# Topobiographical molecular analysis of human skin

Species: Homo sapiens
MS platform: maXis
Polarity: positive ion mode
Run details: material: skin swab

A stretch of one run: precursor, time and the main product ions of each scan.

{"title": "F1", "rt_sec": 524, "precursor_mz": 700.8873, "ms2": [[115.0773, 65], [115.1102, 96], [117.0885, 79], [173.1532, 79], [175.1291, 46], [233.1750, 77], [269.7089, 35], [270.2493, 36], [289.1681, 35], [289.2316, 63], [309.2763, 47], [381.2802, 41], [427.2889, 45], [445.1145, 35], [463.1362, 48], [480.3826, 42], [484.7018, 34], [694.8579, 60], [695.1948, 65], [695.5237, 100], [695.8569, 45], [696.5137, 59], [697.1722, 46], [697.5220, 41], [697.8178, 36], [698.0309, 37], [698.4900, 60], [698.5705, 35]]}

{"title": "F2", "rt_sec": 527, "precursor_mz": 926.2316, "ms2": [[115.1087, 6], [117.0893, 9], [118.0956, 4], [134.1154, 4], [173.1525, 12], [185.1322, 4], [231.1939, 8], [233.1723, 7], [233.1973, 3], [247.0564, 3], [267.1441, 4], [327.0027, 3], [329.3257, 3], [373.1179, 3], [401.7029, 3], [407.2883, 3], [408.3006, 3], [464.3568, 5], [496.4462, 3], [521.7582, 3], [523.3762, 3], [542.8481, 4], [785.5519, 6], [786.5466, 5], [786.7839, 3], [787.0369, 3], [793.5238, 3], [802.0031, 3], [918.1774, 3], [922.0101, 100], [922.4301, 5], [923.0082, 61], [923.4200, 3], [924.0132, 18], [924.4433, 4]]}

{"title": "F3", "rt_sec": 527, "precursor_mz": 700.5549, "ms2": [[115.1120, 60], [117.0910, 47], [173.1526, 86], [175.1356, 59], [214.1539, 36], [231.1915, 53], [233.1708, 32], [269.2465, 45], [301.2181, 28], [309.2768, 78], [327.7644, 41], [369.2623, 36], [401.9818, 27], [405.3212, 33], [488.3245, 35], [545.3616, 33], [621.4193, 33], [680.4472, 29], [694.8568, 100], [695.1791, 41], [695.8428, 30], [696.0526, 27], [697.0076, 36], [697.1869, 70], [698.1653, 42]]}

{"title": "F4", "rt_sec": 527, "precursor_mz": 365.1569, "ms2": [[129.9872, 47], [163.1496, 57], [243.1003, 43], [252.8777, 100], [363.1819, 52]]}

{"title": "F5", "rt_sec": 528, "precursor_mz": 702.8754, "ms2": [[115.1124, 13], [117.0892, 34], [173.1517, 25], [175.1291, 20], [231.1926, 26], [233.1748, 20], [269.2478, 15], [283.2590, 12], [298.7406, 20], [301.7262, 11], [309.2778, 19], [365.1363, 11], [429.2873, 17], [631.4509, 11], [679.4481, 14], [694.8456, 18], [695.2001, 16], [695.5227, 15], [695.8671, 15], [696.5043, 15], [696.5643, 14], [696.8450, 24], [697.1885, 18], [700.5352, 83], [700.6342, 17], [700.8676, 88], [701.2046, 100]]}

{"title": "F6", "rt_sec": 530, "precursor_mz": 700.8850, "ms2": [[108.0848, 28], [115.1094, 41], [117.0923, 68], [173.1534, 100], [175.1315, 96], [231.1972, 43], [233.1720, 79], [269.2480, 68], [283.2631, 43], [309.2768, 76], [371.2631, 29], [429.2721, 57], [478.3541, 28], [545.3705, 37], [640.4551, 31], [694.8607, 46], [695.1909, 71], [695.5167, 72], [696.5610, 53], [696.8403, 39], [697.1656, 28], [697.5199, 28], [698.4822, 52], [698.9785, 45]]}

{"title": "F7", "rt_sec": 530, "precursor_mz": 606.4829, "ms2": [[97.0665, 19], [115.0745, 24], [115.1120, 37], [117.0901, 29], [166.1264, 25], [173.1529, 53], [176.1280, 20], [191.1558, 19], [217.1901, 22], [231.1939, 49], [233.1735, 39], [243.1747, 23], [269.7219, 18], [295.3333, 20], [302.2200, 24], [354.3387, 20], [356.7905, 23], [359.2394, 22], [399.3072, 25], [411.2299, 18], [442.7888, 18], [445.3185, 18], [483.3895, 22], [485.3366, 18], [593.0202, 21], [597.9546, 100], [598.4535, 49], [598.9580, 32], [599.4564, 21], [600.4353, 28], [601.4451, 32], [604.5264, 25], [604.8875, 24]]}

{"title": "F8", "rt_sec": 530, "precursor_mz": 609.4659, "ms2": [[115.1087, 35], [117.0898, 33], [173.1499, 32], [175.1331, 18], [223.1609, 14], [231.1959, 22], [233.1737, 23], [243.1778, 16], [251.1888, 15], [272.1934, 15], [291.2204, 16], [298.7378, 15], [299.2343, 14], [311.2928, 15], [330.2315, 16], [357.7939, 15], [359.2620, 16], [388.2921, 17], [423.3618, 55], [424.3649, 20], [427.2888, 15], [502.8673, 16], [577.4789, 15], [597.9906, 15], [598.4506, 36], [598.9518, 46], [599.4612, 27], [600.4147, 35], [601.4300, 28], [606.4679, 100], [606.9714, 82], [607.4725, 51]]}

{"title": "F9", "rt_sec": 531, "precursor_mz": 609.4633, "ms2": [[115.1098, 17], [117.0901, 7], [173.1555, 14], [175.1336, 7], [203.1555, 8], [243.1758, 7], [269.7116, 7], [270.2188, 7], [270.6992, 7], [270.7220, 12], [272.6949, 6], [289.2357, 10], [298.7469, 7], [301.2083, 7], [306.7299, 6], [339.9559, 6], [349.2575, 8], [371.2382, 9], [385.7929, 7], [406.6829, 7], [423.3577, 14], [591.5737, 6], [597.9529, 28], [598.4532, 29], [598.9512, 13], [599.4498, 9], [600.4358, 22], [600.9276, 16], [602.4548, 7], [603.4168, 7], [606.4683, 59], [606.6808, 7], [606.9673, 100], [607.4727, 53]]}

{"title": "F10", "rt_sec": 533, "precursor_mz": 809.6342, "ms2": [[108.0890, 26], [115.0741, 50], [115.1091, 37], [117.0907, 95], [118.0912, 38], [145.1239, 31], [157.1207, 26], [173.1545, 100], [175.1362, 47], [214.1597, 32], [231.1973, 36], [233.1713, 56], [262.1937, 26], [291.2141, 33], [292.2122, 28], [299.2311, 28], [299.7300, 32], [330.2500, 27], [389.2451, 37], [408.3046, 26], [420.6575, 27], [457.6634, 32], [517.0685, 26], [536.3777, 30], [538.4195, 31], [550.3828, 30], [621.9943, 30], [637.8067, 30], [718.0386, 27], [772.0764, 66], [786.0455, 44], [805.6077, 32], [806.0651, 29], [806.5931, 39], [807.5724, 41], [808.1081, 39]]}

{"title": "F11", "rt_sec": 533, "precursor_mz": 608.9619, "ms2": [[115.1101, 6], [117.0913, 8], [173.1523, 14], [174.1409, 3], [202.1055, 3], [214.1553, 3], [231.1965, 8], [233.1720, 5], [269.7187, 5], [270.2211, 8], [272.1931, 5], [289.2368, 5], [290.8778, 4], [291.2210, 3], [308.2448, 5], [327.7650, 5], [349.2615, 4], [356.7778, 3], [435.3237, 4], [563.3728, 4], [590.5536, 4], [597.9518, 25], [598.4550, 13], [598.9621, 10], [599.4597, 4], [599.9512, 5], [600.4323, 7], [600.9294, 5], [606.4668, 100], [606.9672, 69]]}

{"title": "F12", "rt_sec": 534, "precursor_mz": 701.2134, "ms2": [[115.1101, 35], [117.0907, 44], [173.1529, 100], [175.1338, 80], [233.1736, 82], [234.1817, 33], [289.2322, 35], [298.7392, 29], [301.2185, 38], [305.2085, 27], [309.2789, 60], [429.2824, 38], [482.3715, 38], [487.3153, 30], [503.3613, 26], [679.4590, 32], [680.4568, 31], [694.5211, 26], [694.8505, 64], [695.1866, 85], [695.3124, 29], [695.4487, 27], [695.5360, 30], [695.8573, 34], [696.5021, 61], [697.5034, 56], [698.4822, 28], [698.5120, 35], [699.0491, 35], [699.5049, 40], [699.5587, 32]]}

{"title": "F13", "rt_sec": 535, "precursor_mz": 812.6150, "ms2": [[115.1104, 8], [117.0911, 11], [137.1064, 5], [173.1535, 9], [174.1535, 5], [175.1311, 8], [184.0730, 6], [231.1983, 10], [233.1753, 9], [234.1790, 3], [291.2155, 4], [330.2351, 3], [371.2368, 4], [383.2508, 3], [429.2802, 4], [502.7291, 3], [598.9297, 4], [621.4158, 4], [679.4582, 4], [785.5514, 6], [786.0478, 5], [801.1011, 4], [801.6047, 4], [808.6215, 6], [809.1154, 5], [809.6162, 63], [810.1127, 100], [810.6166, 51]]}

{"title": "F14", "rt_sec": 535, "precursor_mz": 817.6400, "ms2": [[99.0806, 32], [108.0841, 34], [115.0758, 27], [117.0908, 44], [157.1251, 43], [177.1225, 35], [195.1429, 31], [215.1482, 28], [233.1762, 45], [447.2865, 48], [448.2904, 31], [525.3524, 40], [564.3781, 25], [730.6603, 31], [737.4918, 42], [785.5444, 98], [786.0472, 63], [786.5501, 83], [787.0370, 44], [795.5319, 33], [797.5562, 37], [812.5933, 33], [813.5924, 27], [814.5720, 77], [814.9034, 56], [815.0621, 100], [815.5621, 32], [815.9296, 27], [816.0034, 30], [816.0776, 27]]}

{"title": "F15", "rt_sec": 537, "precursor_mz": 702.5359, "ms2": [[115.1106, 14], [117.0912, 15], [173.1525, 26], [197.1151, 6], [233.1747, 15], [235.1717, 6], [269.7201, 6], [289.2348, 14], [291.2211, 7], [309.2771, 21], [311.2172, 8], [311.2857, 5], [355.0616, 6], [369.2606, 10], [427.3068, 6], [601.4395, 6], [694.8569, 29], [695.1964, 9], [695.5301, 11], [695.8654, 14], [696.5016, 9], [696.8436, 12], [697.1752, 10], [698.5272, 8], [700.5304, 100], [700.6469, 6], [700.8668, 89]]}

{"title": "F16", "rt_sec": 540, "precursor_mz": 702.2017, "ms2": [[115.1119, 17], [117.0905, 12], [173.1536, 19], [175.1314, 12], [214.1567, 8], [231.1931, 18], [233.1738, 10], [308.2436, 7], [309.2786, 24], [310.2810, 14], [365.1336, 8], [694.8539, 7], [695.1946, 24], [695.5227, 10], [695.8643, 10], [696.5117, 8], [697.1693, 7], [697.2092, 6], [697.8552, 6], [698.4774, 6], [698.6628, 7], [700.0446, 7], [700.5319, 100], [700.6459, 12]]}

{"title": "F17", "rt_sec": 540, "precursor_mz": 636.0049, "ms2": [[101.0935, 6], [107.9650, 7], [115.1102, 10], [149.1050, 7], [173.1542, 18], [177.1374, 7], [266.2980, 7], [272.1941, 8], [299.2379, 7], [302.2202, 6], [321.1935, 7], [322.9097, 7], [349.0111, 7], [349.9961, 8], [356.7757, 7], [367.3032, 6], [414.4254, 7], [443.8524, 7], [534.8085, 8], [603.4023, 6], [621.4354, 8], [626.9733, 14], [627.4728, 11], [627.9705, 6], [629.4488, 10], [630.4518, 9], [631.6834, 6], [633.4576, 7], [633.5422, 100], [633.6207, 9], [633.7659, 6], [634.1513, 6], [634.4718, 6]]}

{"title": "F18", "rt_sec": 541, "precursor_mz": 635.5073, "ms2": [[99.0807, 9], [108.0870, 8], [117.0916, 15], [123.1171, 8], [173.1513, 27], [175.1310, 14], [241.2103, 7], [243.1719, 7], [291.2157, 8], [298.7346, 7], [339.8939, 8], [380.7412, 7], [380.9973, 8], [425.3191, 7], [425.7251, 7], [444.8460, 7], [563.3785, 9], [621.4252, 12], [626.9785, 24], [627.4787, 13], [627.9774, 9], [628.2179, 8], [628.4765, 16], [628.9769, 10], [629.4510, 8], [629.9642, 8], [630.0641, 7], [630.1978, 7], [632.1085, 13], [633.4243, 10], [633.4754, 8], [633.5435, 100]]}

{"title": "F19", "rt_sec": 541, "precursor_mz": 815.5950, "ms2": [[108.0838, 3], [115.1115, 7], [117.0913, 4], [173.1529, 9], [175.1314, 6], [204.1536, 2], [214.1579, 3], [231.1934, 3], [233.1728, 6], [243.1781, 4], [272.1970, 2], [311.2228, 3], [369.2597, 3], [445.3142, 3], [679.4557, 4], [737.5079, 4], [811.1079, 4], [811.6221, 7], [812.0935, 87], [812.2626, 3], [812.5950, 100], [813.0952, 77], [813.5989, 32], [813.9198, 4]]}

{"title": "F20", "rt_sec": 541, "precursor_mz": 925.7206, "ms2": [[101.0956, 3], [115.1118, 4], [117.0912, 6], [158.1253, 2], [166.1395, 2], [173.1525, 9], [175.1317, 8], [176.1335, 2], [197.8381, 3], [231.1944, 6], [233.1752, 6], [234.1839, 3], [249.8958, 2], [255.1631, 3], [256.9727, 2], [286.9211, 3], [289.2369, 2], [311.2279, 2], [409.3177, 2], [465.3600, 3], [524.3638, 2], [565.9393, 2], [602.5173, 2], [677.9396, 3], [691.4812, 2], [704.6236, 2], [730.5700, 3], [785.5410, 3], [796.5511, 2], [828.0491, 2], [842.7482, 2], [921.4299, 3], [922.0120, 100], [922.4396, 3], [923.0121, 45], [924.0234, 8]]}

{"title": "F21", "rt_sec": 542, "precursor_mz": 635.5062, "ms2": [[97.0646, 6], [99.0788, 7], [115.1117, 13], [117.0894, 7], [173.1512, 19], [231.1949, 9], [233.1760, 9], [269.7233, 9], [289.2345, 9], [297.2707, 7], [298.7385, 10], [309.2144, 8], [371.2386, 7], [480.3933, 8], [601.4849, 7], [622.4310, 7], [624.9632, 6], [626.9753, 30], [627.4796, 48], [627.9814, 8], [629.9602, 13], [630.4489, 7], [631.2175, 6], [631.9459, 7], [632.1129, 7], [633.5410, 100]]}

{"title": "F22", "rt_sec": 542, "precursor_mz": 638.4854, "ms2": [[99.0788, 6], [112.0857, 6], [115.1126, 9], [117.0917, 9], [173.1528, 16], [175.1302, 9], [231.1949, 9], [233.1754, 13], [241.1980, 10], [272.2029, 8], [299.2347, 8], [301.2189, 8], [337.7275, 6], [353.2734, 6], [400.9383, 6], [405.3301, 7], [598.1837, 6], [617.7870, 7], [626.9795, 25], [627.4813, 16], [629.4611, 8], [629.5541, 6], [629.9512, 12], [631.4362, 6], [634.5369, 15], [635.4879, 100], [635.9907, 89], [636.4922, 55]]}

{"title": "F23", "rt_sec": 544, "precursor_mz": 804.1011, "ms2": [[115.0731, 5], [115.1120, 26], [116.1141, 4], [117.0898, 34], [159.1370, 7], [173.1530, 78], [174.1565, 9], [175.1326, 20], [231.1943, 27], [232.1977, 6], [233.1735, 26], [234.1778, 6], [269.7238, 9], [270.7178, 5], [272.1919, 5], [289.2346, 14], [291.2138, 10], [298.7384, 13], [327.7567, 6], [328.2635, 5], [328.7562, 6], [336.7620, 5], [347.2767, 12], [349.2606, 5], [356.7777, 7], [357.2855, 7], [371.2405, 7], [385.8087, 6], [386.2944, 6], [387.2981, 4], [415.3289, 7], [443.8442, 4], [472.8618, 7], [801.1001, 89], [801.6015, 100], [802.1037, 48]]}

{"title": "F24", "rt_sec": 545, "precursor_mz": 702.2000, "ms2": [[115.0746, 7], [115.1107, 18], [117.0899, 15], [173.1528, 29], [231.1922, 14], [232.1972, 9], [233.1745, 18], [289.2450, 6], [298.7371, 9], [309.2792, 15], [310.2837, 6], [311.2186, 6], [365.1284, 11], [694.8503, 21], [695.1826, 22], [695.5260, 18], [695.8716, 6], [696.1915, 8], [696.3513, 7], [696.4955, 9], [696.8442, 12], [698.4796, 7], [698.6710, 10], [698.9665, 8], [700.5315, 100], [700.6378, 22]]}

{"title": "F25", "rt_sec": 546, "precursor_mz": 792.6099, "ms2": [[115.0731, 16], [115.1117, 33], [117.0913, 47], [159.1362, 22], [173.1541, 100], [174.1560, 22], [231.1958, 67], [232.1981, 21], [233.1763, 14], [289.2331, 39], [290.2332, 10], [290.7222, 12], [291.2207, 15], [319.2334, 10], [319.7487, 10], [332.2546, 10], [347.2773, 27], [349.2599, 20], [350.2567, 13], [405.3208, 14], [407.2966, 18], [444.3428, 9], [777.4263, 12], [789.5610, 13], [790.7150, 11], [791.0579, 27]]}

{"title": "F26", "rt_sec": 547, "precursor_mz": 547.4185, "ms2": [[115.1124, 32], [117.0900, 40], [173.1528, 78], [174.1562, 34], [175.1316, 39], [185.1303, 45], [214.1517, 44], [232.1956, 34], [233.1749, 70], [241.2002, 32], [243.1749, 39], [272.1954, 70], [272.6982, 50], [301.2175, 61], [342.2562, 29], [359.2529, 40], [406.3172, 30], [418.3285, 31], [540.0779, 74], [540.4055, 71], [540.7423, 38], [541.7269, 93], [542.0656, 97], [542.3985, 94], [542.7323, 37], [543.3839, 100], [543.7183, 79], [544.0451, 39], [544.2908, 32], [545.4102, 30]]}

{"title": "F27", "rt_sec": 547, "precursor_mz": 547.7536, "ms2": [[115.1118, 30], [173.1535, 63], [175.1308, 23], [214.1543, 29], [233.1745, 49], [243.1756, 23], [251.1923, 26], [272.1960, 32], [298.7397, 21], [301.2197, 32], [302.2135, 24], [305.2153, 23], [327.7592, 27], [340.9320, 22], [356.7816, 30], [540.0715, 78], [540.4129, 89], [540.7419, 22], [541.0863, 33], [541.7320, 50], [542.0640, 100], [542.3926, 81], [542.7347, 28], [543.3807, 26], [543.7183, 30], [544.3841, 30], [545.2893, 22], [545.3706, 23], [545.4987, 20]]}

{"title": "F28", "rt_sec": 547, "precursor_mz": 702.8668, "ms2": [[115.0759, 6], [115.1119, 16], [117.0902, 23], [157.1219, 7], [173.1523, 30], [174.1553, 10], [185.1323, 7], [231.1953, 14], [233.1704, 13], [272.2010, 6], [290.2360, 6], [309.2758, 14], [310.2806, 10], [327.7654, 6], [350.2382, 6], [359.2625, 6], [694.8567, 12], [695.1882, 8], [695.5266, 7], [696.5067, 8], [696.8484, 9], [700.1554, 8], [700.5334, 84], [700.6116, 14], [700.6443, 9], [700.8650, 100], [701.2017, 59]]}

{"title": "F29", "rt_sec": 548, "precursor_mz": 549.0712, "ms2": [[115.1125, 43], [117.0899, 28], [173.1516, 45], [214.1555, 42], [231.1949, 28], [233.1743, 52], [243.1769, 27], [270.2207, 35], [272.1951, 58], [285.8673, 32], [289.2371, 25], [301.2214, 29], [301.7160, 21], [327.7628, 40], [330.2386, 30], [540.0781, 34], [540.4131, 64], [541.7308, 90], [542.0652, 83], [542.3974, 32], [542.7361, 35], [543.3839, 46], [543.7171, 43], [544.0536, 25], [547.4045, 100]]}

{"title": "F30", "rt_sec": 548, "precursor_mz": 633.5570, "ms2": [[115.1117, 35], [117.0912, 74], [166.1333, 28], [173.1537, 94], [174.1434, 23], [175.1322, 39], [186.1277, 21], [214.1523, 71], [231.1959, 100], [233.1761, 30], [243.1726, 23], [269.7184, 51], [281.2512, 23], [282.2500, 44], [289.2351, 50], [290.7224, 23], [291.2200, 22], [298.7398, 39], [299.2310, 37], [301.2191, 33], [327.7620, 35], [336.7237, 23], [347.2737, 35], [356.7762, 27], [365.2983, 23], [366.2832, 27], [377.9109, 23], [405.3266, 47], [482.3768, 28], [491.3346, 22], [563.3665, 27], [584.3867, 25], [618.6139, 23], [626.9744, 34], [627.4767, 28], [627.9791, 36]]}

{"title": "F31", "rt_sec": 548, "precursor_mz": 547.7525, "ms2": [[115.1100, 85], [117.0912, 36], [173.1534, 86], [175.1297, 45], [203.1631, 37], [214.1534, 71], [233.1759, 75], [269.7207, 58], [272.1952, 36], [272.7002, 56], [298.7428, 47], [299.2390, 41], [301.2180, 37], [301.9080, 41], [322.9030, 38], [344.2367, 38], [363.2569, 34], [388.2769, 34], [540.0767, 36], [540.4100, 45], [540.7459, 65], [541.7314, 81], [542.0653, 100], [542.4050, 80], [543.3803, 63], [543.7145, 86], [544.0563, 51]]}

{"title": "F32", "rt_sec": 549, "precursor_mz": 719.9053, "ms2": [[115.1101, 60], [117.0922, 82], [173.1537, 83], [233.1715, 43], [241.2012, 37], [283.2569, 29], [284.2100, 24], [291.2127, 44], [327.7605, 27], [347.2784, 29], [371.2328, 37], [705.5031, 38], [714.0264, 29], [714.1956, 45], [714.5340, 34], [714.8690, 49], [715.2078, 37], [715.8494, 40], [716.5231, 28], [716.6555, 79], [717.6572, 100], [717.8527, 39]]}

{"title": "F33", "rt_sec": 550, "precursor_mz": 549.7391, "ms2": [[115.1118, 24], [117.0933, 40], [173.1530, 41], [214.1548, 36], [231.1928, 22], [232.1954, 23], [243.1765, 24], [270.2152, 19], [272.1945, 35], [272.6975, 19], [289.2334, 22], [301.2143, 19], [302.2113, 24], [324.8883, 19], [359.2546, 21], [405.3237, 21], [429.2841, 21], [541.7299, 98], [542.0615, 64], [542.3973, 40], [543.3805, 50], [543.7209, 47], [544.0524, 25], [547.4047, 100], [547.7404, 75], [548.0698, 74]]}

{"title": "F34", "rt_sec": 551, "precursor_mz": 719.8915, "ms2": [[115.1123, 36], [117.0896, 62], [118.0986, 28], [173.1529, 55], [174.1573, 25], [175.1323, 20], [233.1727, 29], [234.1803, 28], [283.2614, 24], [284.2646, 23], [289.2323, 26], [349.2575, 25], [487.3362, 23], [579.3568, 24], [679.4691, 22], [705.4959, 20], [714.0400, 23], [714.0782, 36], [714.2116, 28], [714.5415, 41], [715.0685, 21], [716.6553, 100], [717.5264, 40], [717.5750, 24], [717.6544, 65]]}

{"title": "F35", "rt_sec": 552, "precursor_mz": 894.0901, "ms2": [[115.0709, 11], [115.1110, 17], [117.0899, 16], [157.1192, 11], [173.1533, 17], [175.1314, 10], [215.1441, 7], [231.1939, 10], [233.1758, 16], [289.2395, 7], [447.2972, 10], [563.3713, 8], [578.5169, 8], [601.5246, 8], [737.4899, 7], [795.5415, 11], [809.6171, 23], [809.8798, 8], [810.1121, 26], [810.6160, 28], [811.1229, 11], [812.0882, 54], [812.5925, 57], [813.0936, 33], [813.5972, 11], [814.5684, 100], [814.7437, 10], [815.0675, 56], [815.5712, 42], [816.0830, 20], [875.7549, 10], [890.6314, 7], [891.1357, 21], [891.3089, 9], [891.6738, 9]]}

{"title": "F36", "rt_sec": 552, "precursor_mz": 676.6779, "ms2": [[109.0648, 35], [115.0788, 37], [115.1091, 39], [157.1220, 82], [166.1652, 34], [173.1500, 41], [175.1327, 41], [181.0916, 32], [203.1615, 35], [205.1158, 32], [234.1730, 45], [263.2348, 65], [269.7148, 51], [272.1944, 34], [280.2606, 80], [290.2804, 49], [298.7382, 68], [299.7440, 38], [301.7185, 35], [308.2925, 61], [327.7368, 34], [328.0824, 34], [349.2527, 42], [352.7394, 34], [356.7724, 55], [365.1346, 100], [383.9330, 39], [394.8076, 34], [411.4034, 34], [438.4232, 46], [447.3111, 35], [505.3388, 51], [602.4219, 45], [658.6418, 55], [659.6488, 35], [673.4774, 34]]}

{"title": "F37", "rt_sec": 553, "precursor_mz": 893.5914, "ms2": [[115.0738, 13], [115.1100, 22], [117.0918, 17], [173.1533, 25], [175.1325, 15], [233.1750, 9], [291.2108, 8], [389.2462, 9], [575.5049, 7], [809.6118, 36], [810.1154, 49], [810.6222, 18], [811.1161, 16], [812.0925, 49], [812.5901, 71], [813.0938, 26], [813.5963, 15], [814.5704, 70], [815.0729, 100], [815.5726, 27], [816.5845, 9], [839.9230, 7], [858.7568, 7], [878.7416, 9], [889.6719, 12], [890.6404, 9], [891.1404, 8], [891.5638, 9], [891.6454, 16]]}

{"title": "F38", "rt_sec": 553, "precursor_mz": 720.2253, "ms2": [[105.0312, 22], [108.0875, 25], [115.0753, 36], [115.1089, 44], [117.0938, 25], [165.1237, 21], [173.1535, 71], [175.1353, 50], [264.8631, 22], [289.2397, 24], [291.2166, 48], [301.9130, 24], [327.7630, 26], [446.3403, 23], [579.3555, 40], [601.4365, 26], [705.4965, 36], [706.4946, 22], [714.2214, 27], [714.5375, 47], [714.8685, 34], [715.5387, 36], [716.5215, 40], [716.6548, 100], [717.6532, 99], [718.6524, 77]]}

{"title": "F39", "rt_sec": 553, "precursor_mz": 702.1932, "ms2": [[115.0776, 6], [115.1120, 25], [117.0898, 10], [118.0951, 5], [157.1220, 6], [173.1516, 17], [174.1548, 8], [175.1322, 9], [233.1754, 12], [243.1708, 6], [268.2600, 5], [298.7383, 6], [309.2782, 18], [310.2821, 7], [371.2326, 7], [694.8581, 13], [695.1908, 16], [695.5295, 23], [695.8511, 6], [696.2019, 6], [696.8420, 5], [697.1760, 9], [697.5072, 6], [698.6666, 9], [699.6631, 8], [700.5328, 100], [700.6475, 7], [702.1852, 73]]}

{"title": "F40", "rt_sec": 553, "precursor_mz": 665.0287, "ms2": [[115.0771, 62], [173.1536, 84], [175.1328, 100], [233.1688, 57], [269.7127, 35], [324.2263, 39], [379.2959, 34], [444.8380, 53], [459.6609, 40], [479.0118, 35], [503.6891, 35], [515.3842, 34], [593.0942, 35], [593.4380, 32], [631.4666, 36], [655.9946, 68], [656.4995, 69], [656.8384, 35], [657.8151, 39], [658.1603, 53], [658.4939, 55], [658.9935, 55], [661.4608, 40], [661.5896, 34], [662.1824, 58], [662.4984, 65], [662.5790, 47], [662.7142, 39], [662.8282, 44], [662.8756, 44], [662.9950, 34], [663.4822, 61]]}
